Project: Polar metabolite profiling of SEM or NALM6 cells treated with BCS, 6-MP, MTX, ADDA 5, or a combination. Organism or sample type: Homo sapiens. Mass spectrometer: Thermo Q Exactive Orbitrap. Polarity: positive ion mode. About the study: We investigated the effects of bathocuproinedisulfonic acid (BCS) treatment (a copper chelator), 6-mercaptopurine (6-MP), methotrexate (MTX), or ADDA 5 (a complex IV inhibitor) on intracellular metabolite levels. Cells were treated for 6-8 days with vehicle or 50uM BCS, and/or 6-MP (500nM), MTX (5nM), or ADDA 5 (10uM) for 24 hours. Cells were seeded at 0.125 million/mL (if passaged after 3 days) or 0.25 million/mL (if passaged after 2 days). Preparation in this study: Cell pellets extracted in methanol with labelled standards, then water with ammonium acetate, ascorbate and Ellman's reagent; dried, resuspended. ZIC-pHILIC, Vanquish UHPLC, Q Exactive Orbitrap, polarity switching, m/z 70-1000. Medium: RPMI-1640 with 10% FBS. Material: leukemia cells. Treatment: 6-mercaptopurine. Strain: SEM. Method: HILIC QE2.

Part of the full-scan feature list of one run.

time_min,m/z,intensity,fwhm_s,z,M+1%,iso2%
5.12,154.098,1.7e5,20,-,-,-
5.12,328.112,9.6e4,33,-,-,-
5.12,89.060,8.8e4,29,-,-,-
5.14,291.118,1.6e5,23,-,-,-
5.14,398.010,8.9e4,30,-,-,-
5.14,234.061,8.8e4,16,-,-,-
5.14,150.065,8.6e4,33,-,-,-
5.17,199.144,9.7e4,52,-,-,-
5.19,173.038,4.1e5,13,-,-,-
5.19,103.039,1.8e5,27,-,-,-
5.19,330.082,1.2e5,25,-,-,-
5.24,350.986,1.6e5,51,-,-,-
5.26,367.005,8.9e5,6,-,-,-
5.26,243.061,8.3e5,69,1,12,-
5.26,348.994,4.0e5,13,-,-,-
5.26,101.071,9.2e4,23,-,-,-
5.26,413.785,9.0e4,9,-,-,-
5.29,173.084,1.1e5,10,-,-,-
5.31,89.997,1.1e6,22,-,-,-
5.31,137.071,7.2e5,25,-,-,-
5.31,225.087,5.7e5,22,1,9,-
5.31,380.964,4.1e5,78,-,-,-
5.31,396.979,3.9e5,58,-,-,-
5.31,89.995,3.6e5,69,-,-,-
5.31,90.108,3.2e5,56,-,-,-
5.31,545.036,1.5e5,45,-,-,-
5.34,418.009,3.3e5,61,-,-,-
5.34,378.075,2.9e5,19,-,-,-
5.34,336.092,1.8e5,22,-,-,-
5.34,90.219,1.2e5,35,-,-,-
5.36,174.090,1.6e5,14,-,-,-
5.36,415.972,1.5e5,51,-,-,-
5.36,312.115,9.6e4,55,-,-,-
5.36,208.170,9.2e4,43,-,-,-
5.46,379.972,7.4e5,78,-,-,-
5.48,200.176,2.7e5,16,-,-,-
5.48,134.106,1.1e5,14,-,-,-
5.51,209.092,9.5e4,16,-,-,-
5.53,104.071,7.3e5,26,-,-,-
5.53,132.107,9.0e4,16,-,-,-
5.55,188.055,5.5e5,19,-,-,-
5.55,414.050,2.5e5,38,-,-,-
5.55,810.054,1.8e5,72,-,-,-
5.55,238.082,1.5e5,22,-,-,-
5.55,138.122,1.3e5,17,-,-,-
5.55,132.097,1.1e5,9,-,-,-
5.58,414.034,9.8e5,54,-,-,-
5.58,130.159,6.1e5,19,-,-,-
5.58,103.500,2.8e5,95,-,-,-
5.58,535.092,1.6e5,20,-,-,-
5.60,89.997,1.0e6,13,-,-,-
5.60,813.975,6.0e5,77,1,26,-
5.60,184.006,2.3e5,103,-,-,-
5.60,413.778,1.0e5,10,-,-,-
5.63,211.071,3.8e5,25,-,-,-
5.65,267.097,1.9e5,28,-,-,-
5.65,414.059,1.8e5,14,-,-,-
5.65,108.044,1.3e5,38,-,-,-
5.67,414.042,5.1e5,51,-,-,-
5.67,284.295,1.5e5,74,-,-,-
5.67,413.944,1.2e5,23,-,-,-
5.70,170.045,9.7e4,28,-,-,-
5.72,129.105,4.3e5,23,-,-,-
5.75,276.071,9.0e5,28,-,-,-
5.77,286.055,4.0e5,16,-,-,-
5.77,127.050,3.2e5,16,-,-,-
5.77,403.005,1.5e5,12,-,-,-
5.77,397.981,9.0e4,22,-,-,-
5.79,398.977,4.9e5,13,1,19,-
5.79,292.113,2.4e5,49,-,-,-
5.79,240.050,2.0e5,13,-,-,-
5.79,499.120,1.8e5,13,-,-,-
5.79,345.086,1.5e5,17,-,-,-
5.79,344.072,1.5e5,14,-,-,-
5.79,217.097,1.3e5,19,-,-,-
5.79,226.132,9.6e4,12,-,-,-
5.82,332.097,8.0e5,14,1,14,-
5.82,343.113,6.6e5,19,1,15,-
5.82,246.061,5.1e5,14,-,-,-
5.82,454.054,3.9e5,13,-,-,-
5.82,341.098,3.8e5,25,-,-,-
5.82,340.114,3.6e5,14,-,-,-
5.82,309.126,3.4e5,13,-,-,-
5.82,241.082,3.2e5,16,-,-,-
5.82,199.984,1.8e5,19,-,-,-
5.82,380.118,1.4e5,12,-,-,-
5.82,164.055,1.3e5,17,-,-,-
5.82,202.090,9.8e4,13,-,-,-
5.82,311.087,8.9e4,10,-,-,-
5.84,215.066,1.1e6,22,1,12,-
5.84,399.103,7.0e5,25,1,17,-
5.84,359.108,6.2e5,25,1,15,-
5.84,146.980,4.6e5,28,-,-,-
5.84,140.034,4.1e5,22,-,-,-
5.84,413.082,4.0e5,16,-,-,-
5.84,112.051,3.9e5,16,-,-,-
5.84,304.066,3.8e5,36,-,-,-
5.84,256.093,2.4e5,30,-,-,-
5.84,323.087,2.3e5,22,-,-,-
5.84,329.061,2.0e5,9,-,-,-
5.84,178.050,1.9e5,16,-,-,-
5.84,316.066,1.8e5,16,-,-,-
5.84,318.082,1.5e5,35,-,-,-
5.84,200.055,1.5e5,33,-,-,-
5.84,150.066,1.5e5,12,-,-,-
5.84,217.118,1.4e5,22,-,-,-
5.84,338.098,1.3e5,14,-,-,-
5.84,869.942,1.3e5,12,-,-,-
5.84,316.102,1.3e5,92,-,-,-
5.84,140.071,1.3e5,28,-,-,-
5.84,177.066,1.2e5,25,-,-,-
5.84,304.051,1.2e5,79,-,-,-
5.84,277.075,1.1e5,19,-,-,-
5.84,252.086,1.0e5,14,-,-,-
5.84,258.097,9.8e4,12,-,-,-
5.87,144.982,1.1e6,84,-,-,-
5.87,285.108,4.7e5,45,-,-,-
5.87,537.092,2.2e5,16,-,-,-
5.87,444.124,2.1e5,16,-,-,-
5.87,325.103,1.9e5,26,-,-,-
5.87,527.114,1.7e5,12,-,-,-
5.87,254.065,1.2e5,96,-,-,-
5.87,581.009,1.2e5,16,-,-,-
5.87,403.098,1.2e5,26,-,-,-
5.87,362.127,1.1e5,17,-,-,-
5.87,667.010,1.0e5,14,-,-,-
5.89,528.075,3.5e5,16,-,-,-
5.89,697.019,3.3e5,14,-,-,-
5.89,139.050,1.6e5,32,-,-,-
5.89,371.108,1.6e5,25,-,-,-
5.89,289.072,1.2e5,17,-,-,-
5.89,90.547,1.1e5,63,-,-,-
5.89,173.129,1.0e5,12,-,-,-
5.89,213.124,9.5e4,16,-,-,-
5.89,386.119,9.2e4,20,-,-,-
5.92,171.077,7.2e5,71,-,-,-
5.92,385.069,5.6e5,83,1,21,-
5.92,269.077,5.5e5,26,1,12,-
5.92,385.087,4.5e5,23,-,-,-
5.92,336.023,3.4e5,23,-,-,-
5.92,526.022,3.3e5,12,-,-,-
5.92,286.091,3.1e5,23,-,-,-
5.92,335.106,2.6e5,17,-,-,-
5.92,369.092,2.5e5,64,-,-,-
5.92,153.042,2.0e5,22,-,-,-
5.92,398.118,2.0e5,41,-,-,-
5.92,620.063,2.0e5,55,-,-,-
5.92,350.080,1.6e5,25,-,-,-
5.92,243.050,1.6e5,38,-,-,-
5.92,165.996,1.3e5,25,-,-,-
5.92,348.064,1.2e5,33,-,-,-
5.92,406.015,1.2e5,36,-,-,-
5.92,269.113,9.6e4,14,-,-,-
5.92,266.011,9.3e4,14,-,-,-
5.92,356.108,9.1e4,13,-,-,-
5.94,561.074,7.7e5,25,1,28,-
5.94,361.124,5.6e5,58,-,-,-
5.94,207.076,4.2e5,17,-,-,-
5.94,346.979,3.2e5,33,-,-,-
5.94,384.085,2.2e5,17,-,-,-
5.94,383.000,2.1e5,22,-,-,-
5.94,302.989,1.9e5,17,-,-,-
5.94,132.107,1.9e5,7,-,-,-
5.94,188.092,1.7e5,19,-,-,-
5.94,132.096,1.6e5,10,-,-,-
5.94,122.006,1.3e5,23,-,-,-
5.94,136.087,1.1e5,20,-,-,-
5.94,163.071,1.0e5,23,-,-,-
5.94,362.156,1.0e5,22,-,-,-
5.94,679.008,1.0e5,20,-,-,-
5.94,388.107,1.0e5,38,-,-,-
5.94,132.066,9.7e4,20,-,-,-
5.96,186.095,4.9e5,54,-,-,-
5.96,162.076,4.3e5,42,-,-,-
5.96,140.017,2.3e5,25,-,-,-
5.96,133.079,2.1e5,220,-,-,-
5.96,320.999,1.8e5,20,-,-,-
5.96,353.006,1.6e5,20,-,-,-
5.96,303.082,1.4e5,44,-,-,-
5.96,304.150,1.2e5,15,-,-,-
5.96,209.044,1.1e5,26,-,-,-
5.96,347.097,1.0e5,10,-,-,-
5.96,286.139,1.0e5,30,-,-,-
5.96,123.080,9.1e4,12,-,-,-
5.96,297.134,9.0e4,23,-,-,-
5.96,276.090,8.7e4,9,-,-,-
5.99,319.020,8.8e5,36,1,16,-
5.99,138.116,8.4e5,19,-,-,-
5.99,91.107,2.8e5,17,-,-,-
5.99,296.097,2.3e5,41,-,-,-
5.99,350.002,2.1e5,58,-,-,-
5.99,810.599,1.8e5,41,-,-,-
5.99,150.001,1.8e5,32,-,-,-
5.99,284.041,1.7e5,38,-,-,-
5.99,261.060,1.5e5,28,-,-,-
5.99,664.457,1.3e5,48,-,-,-
5.99,762.593,1.3e5,54,-,-,-
5.99,154.097,1.2e5,22,-,-,-
5.99,133.099,1.2e5,17,-,-,-
5.99,185.045,1.2e5,28,-,-,-
